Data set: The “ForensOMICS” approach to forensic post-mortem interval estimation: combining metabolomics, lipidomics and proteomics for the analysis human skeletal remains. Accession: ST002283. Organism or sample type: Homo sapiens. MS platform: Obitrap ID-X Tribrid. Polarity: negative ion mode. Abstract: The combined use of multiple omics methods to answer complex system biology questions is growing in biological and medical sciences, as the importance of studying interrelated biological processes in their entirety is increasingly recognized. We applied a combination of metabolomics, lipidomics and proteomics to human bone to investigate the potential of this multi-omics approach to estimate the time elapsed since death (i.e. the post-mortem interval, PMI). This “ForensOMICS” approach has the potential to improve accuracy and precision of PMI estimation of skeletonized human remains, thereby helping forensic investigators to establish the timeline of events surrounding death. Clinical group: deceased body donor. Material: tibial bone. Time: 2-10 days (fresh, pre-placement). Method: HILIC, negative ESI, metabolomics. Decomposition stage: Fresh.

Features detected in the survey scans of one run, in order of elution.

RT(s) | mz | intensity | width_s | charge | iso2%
754 | 370.885 | 5.2e4 | 21 | - | -
754 | 560.347 | 6.5e4 | 18 | - | -
754 | 498.845 | 5.6e4 | 20 | - | -
754 | 432.863 | 4.9e4 | 18 | - | -
754 | 825.584 | 4.5e4 | 17 | 1 | -
754 | 496.831 | 4.1e4 | 18 | - | -
754 | 844.798 | 3.0e4 | 6 | - | -
754 | 686.427 | 3.0e4 | 19 | - | -
754 | 1087.747 | 2.9e4 | 5 | 1 | -
756 | 566.832 | 6.5e4 | 19 | - | -
756 | 510.879 | 1.0e5 | 18 | - | -
756 | 426.846 | 4.6e4 | 20 | - | -
756 | 430.858 | 4.5e4 | 21 | - | -
756 | 638.829 | 4.1e4 | 19 | - | -
757 | 520.908 | 1.3e5 | 20 | - | -
757 | 718.853 | 6.2e4 | 17 | - | -
757 | 726.384 | 5.5e4 | 17 | - | -
757 | 702.807 | 4.7e4 | 17 | - | -
757 | 574.847 | 4.3e4 | 19 | - | -
757 | 473.253 | 3.1e4 | 13 | - | -
758 | 848.669 | 3.8e4 | 18 | - | -
758 | 360.856 | 3.0e4 | 18 | - | -
758 | 650.865 | 1.2e5 | 18 | 1 | -
758 | 578.866 | 8.8e4 | 18 | - | -
758 | 562.820 | 5.1e4 | 17 | - | -
758 | 636.822 | 4.6e4 | 17 | - | -
758 | 698.794 | 4.6e4 | 16 | - | -
758 | 684.337 | 3.9e4 | 18 | - | -
758 | 865.586 | 3.7e4 | 19 | - | -
758 | 526.849 | 3.4e4 | 20 | - | -
759 | 436.875 | 1.3e5 | 20 | - | -
759 | 506.860 | 4.8e4 | 18 | - | -
759 | 704.809 | 3.5e4 | 16 | - | -
760 | 572.849 | 1.2e5 | 18 | - | -
760 | 712.836 | 7.7e4 | 18 | - | -
760 | 786.840 | 4.5e4 | 14 | - | -
760 | 464.876 | 3.3e4 | 21 | - | -
760 | 462.877 | 3.0e4 | 20 | - | -
760 | 642.834 | 3.9e4 | 18 | - | -
760 | 700.794 | 3.3e4 | 11 | - | -
760 | 660.398 | 2.9e4 | 18 | - | -
761 | 656.882 | 3.9e4 | 17 | - | -
761 | 894.649 | 6.8e4 | 16 | 1 | -
761 | 512.876 | 4.9e4 | 8 | - | -
761 | 988.695 | 4.3e4 | 8 | 1 | -
761 | 766.781 | 3.3e4 | 16 | - | -
762 | 979.758 | 7.4e4 | 12 | 1 | -
762 | 500.849 | 5.4e4 | 17 | - | -
762 | 494.833 | 5.2e4 | 19 | - | -
762 | 568.835 | 5.1e4 | 18 | - | -
762 | 776.811 | 4.7e4 | 16 | - | -
762 | 409.289 | 4.7e4 | 16 | - | -
762 | 706.816 | 3.7e4 | 17 | - | -
762 | 632.806 | 3.4e4 | 16 | - | -
762 | 580.864 | 3.3e4 | 12 | - | -
762 | 528.448 | 3.2e4 | 20 | - | -
762 | 710.822 | 2.9e4 | 17 | - | -
763 | 977.757 | 1.1e5 | 14 | - | -
763 | 881.661 | 8.5e4 | 41 | - | -
763 | 630.807 | 4.8e4 | 17 | - | -
763 | 780.823 | 4.6e4 | 17 | - | -
763 | 874.610 | 4.3e4 | 12 | - | -
763 | 606.321 | 4.2e4 | 13 | - | -
763 | 916.669 | 4.1e4 | 13 | 1 | -
763 | 1050.799 | 3.8e4 | 7 | - | -
763 | 1062.828 | 3.7e4 | 12 | - | -
763 | 808.623 | 3.6e4 | 16 | - | -
763 | 991.636 | 3.5e4 | 10 | - | -
763 | 440.284 | 3.4e4 | 8 | - | -
763 | 997.683 | 3.4e4 | 17 | - | -
763 | 720.407 | 3.1e4 | 12 | 1 | 63
763 | 681.505 | 3.1e4 | 16 | 1 | 62
763 | 795.591 | 1.1e5 | 16 | 1 | 53
763 | 753.545 | 8.9e4 | 15 | 1 | 49
763 | 588.895 | 8.9e4 | 19 | - | -
763 | 508.347 | 8.8e4 | 15 | - | -
763 | 987.693 | 5.7e4 | 10 | - | -
763 | 1091.843 | 5.6e4 | 7 | 1 | 90
763 | 411.268 | 5.0e4 | 17 | 1 | -
763 | 936.696 | 4.9e4 | 14 | 1 | -
763 | 831.560 | 4.5e4 | 16 | - | -
763 | 358.859 | 4.1e4 | 20 | - | -
763 | 992.638 | 3.5e4 | 8 | 1 | -
764 | 945.645 | 9.7e4 | 12 | 1 | 42
764 | 648.368 | 5.9e4 | 16 | - | -
764 | 714.841 | 3.7e4 | 17 | - | -
764 | 978.760 | 9.5e4 | 14 | - | -
764 | 394.261 | 9.0e4 | 16 | 1 | -
764 | 708.824 | 7.6e4 | 16 | - | -
764 | 634.819 | 6.3e4 | 18 | - | -
764 | 1049.796 | 4.9e4 | 9 | - | -
764 | 570.840 | 3.5e4 | 20 | - | -
764 | 441.279 | 3.4e4 | 15 | - | -
764 | 430.926 | 3.3e4 | 21 | - | -
765 | 368.245 | 1.3e5 | 17 | - | -
765 | 576.861 | 1.3e5 | 20 | - | -
765 | 646.853 | 6.1e4 | 17 | - | -
765 | 444.889 | 5.1e4 | 17 | - | -
765 | 438.872 | 4.6e4 | 20 | - | -
765 | 376.902 | 3.6e4 | 20 | - | -
765 | 559.344 | 1.5e5 | 19 | - | -
765 | 504.862 | 1.4e5 | 19 | - | -
765 | 439.281 | 8.1e4 | 16 | - | -
765 | 873.607 | 5.8e4 | 16 | - | -
765 | 530.368 | 5.6e4 | 19 | 2 | -
765 | 770.793 | 3.7e4 | 16 | - | -
765 | 564.818 | 3.5e4 | 18 | - | -
765 | 798.592 | 3.4e4 | 16 | 1 | -
765 | 626.792 | 3.3e4 | 17 | - | -
765 | 650.366 | 3.1e4 | 16 | - | -
765 | 1051.796 | 3.0e4 | 9 | - | -
765 | 772.796 | 3.0e4 | 16 | - | -
765 | 366.873 | 3.0e4 | 19 | - | -
766 | 442.892 | 1.3e5 | 19 | - | -
766 | 644.848 | 9.1e4 | 18 | - | -
766 | 594.836 | 3.4e4 | 19 | - | -
766 | 509.350 | 3.3e4 | 6 | - | -
767 | 368.888 | 1.4e5 | 22 | - | -
767 | 364.876 | 4.6e4 | 20 | - | -
767 | 831.652 | 4.1e4 | 21 | - | -
773 | 406.269 | 1.3e5 | 9 | - | -
773 | 359.261 | 4.1e4 | 12 | - | -
781 | 916.670 | 3.8e4 | 9 | - | -
781 | 440.284 | 3.5e4 | 21 | - | -
782 | 945.645 | 1.1e5 | 10 | - | -
782 | 894.649 | 6.4e4 | 14 | 1 | -
782 | 992.638 | 3.5e4 | 9 | - | -
782 | 947.647 | 3.5e4 | 14 | 1 | -
783 | 946.648 | 6.3e4 | 12 | - | -
783 | 991.636 | 3.2e4 | 14 | - | -
783 | 896.653 | 3.0e4 | 18 | - | -
788 | 649.370 | 2.9e4 | 22 | - | -
788 | 987.692 | 7.7e4 | 16 | - | -
788 | 798.592 | 3.9e4 | 17 | - | -
788 | 650.366 | 3.3e4 | 20 | - | -
788 | 473.253 | 3.3e4 | 4 | - | -
789 | 484.328 | 3.9e4 | 21 | - | -
789 | 874.610 | 4.7e4 | 18 | 1 | -
789 | 832.563 | 3.6e4 | 12 | - | -
791 | 978.760 | 1.2e5 | 18 | 1 | 52
791 | 720.408 | 3.6e4 | 20 | - | -
792 | 1049.796 | 5.7e4 | 17 | - | -
792 | 1093.844 | 5.3e4 | 17 | 1 | -
792 | 825.584 | 4.8e4 | 18 | - | -
792 | 1110.856 | 3.2e4 | 18 | 1 | -
792 | 936.696 | 7.0e4 | 18 | - | -
792 | 755.543 | 6.0e4 | 19 | - | -
792 | 754.547 | 5.8e4 | 18 | - | -
792 | 958.715 | 3.1e4 | 11 | 1 | -
793 | 482.331 | 9.6e4 | 20 | - | -
794 | 873.607 | 7.7e4 | 17 | - | -
794 | 1091.843 | 7.1e4 | 16 | 1 | -
794 | 1050.799 | 4.7e4 | 17 | 1 | 74
794 | 515.894 | 3.1e4 | 64 | - | -
794 | 826.585 | 3.0e4 | 5 | - | -
794 | 977.757 | 1.5e5 | 18 | - | -
794 | 979.672 | 1.2e5 | 38 | 1 | 51
794 | 988.695 | 6.1e4 | 18 | 1 | -
794 | 937.699 | 4.7e4 | 17 | - | -
794 | 1069.729 | 3.9e4 | 26 | - | -
794 | 727.386 | 3.6e4 | 5 | - | -
794 | 822.611 | 3.0e4 | 6 | - | -
800 | 873.698 | 3.2e4 | 8 | - | -
805 | 989.695 | 3.2e4 | 26 | - | -
808 | 1033.682 | 3.0e4 | 11 | - | -
808 | 958.715 | 3.2e4 | 24 | - | -
808 | 1068.809 | 2.9e4 | 8 | - | -
809 | 870.631 | 4.6e4 | 24 | - | -
816 | 937.699 | 5.5e4 | 25 | - | -
818 | 936.696 | 6.6e4 | 23 | - | -
818 | 938.700 | 3.2e4 | 8 | - | -
819 | 987.693 | 9.6e4 | 24 | 1 | -
819 | 923.709 | 6.5e4 | 77 | 1 | -
821 | 956.646 | 3.1e4 | 6 | - | -
821 | 913.678 | 5.1e4 | 12 | - | -
826 | 685.339 | 3.0e4 | 20 | - | -
827 | 730.811 | 3.0e4 | 16 | - | -
829 | 980.759 | 8.1e4 | 59 | - | -
829 | 1078.837 | 5.2e4 | 31 | - | -
829 | 684.337 | 5.1e4 | 5 | - | -
829 | 1055.774 | 4.4e4 | 50 | 1 | -
833 | 990.791 | 4.5e4 | 55 | - | -
836 | 979.758 | 1.2e5 | 59 | - | -
837 | 1077.834 | 6.7e4 | 44 | - | -
838 | 1109.854 | 4.5e4 | 54 | 1 | -
838 | 1068.809 | 3.2e4 | 28 | - | -
839 | 981.759 | 3.6e4 | 24 | - | -
839 | 978.760 | 1.5e5 | 58 | - | -
840 | 1067.808 | 3.6e4 | 25 | - | -
844 | 989.789 | 1.0e5 | 62 | - | -
850 | 1112.855 | 3.0e4 | 52 | - | -
858 | 1119.880 | 1.1e5 | 74 | - | -
858 | 1111.854 | 3.7e4 | 30 | - | -
862 | 1121.884 | 5.3e4 | 68 | - | -
869 | 1120.884 | 8.0e4 | 77 | - | -
872 | 1030.834 | 3.1e4 | 8 | - | -
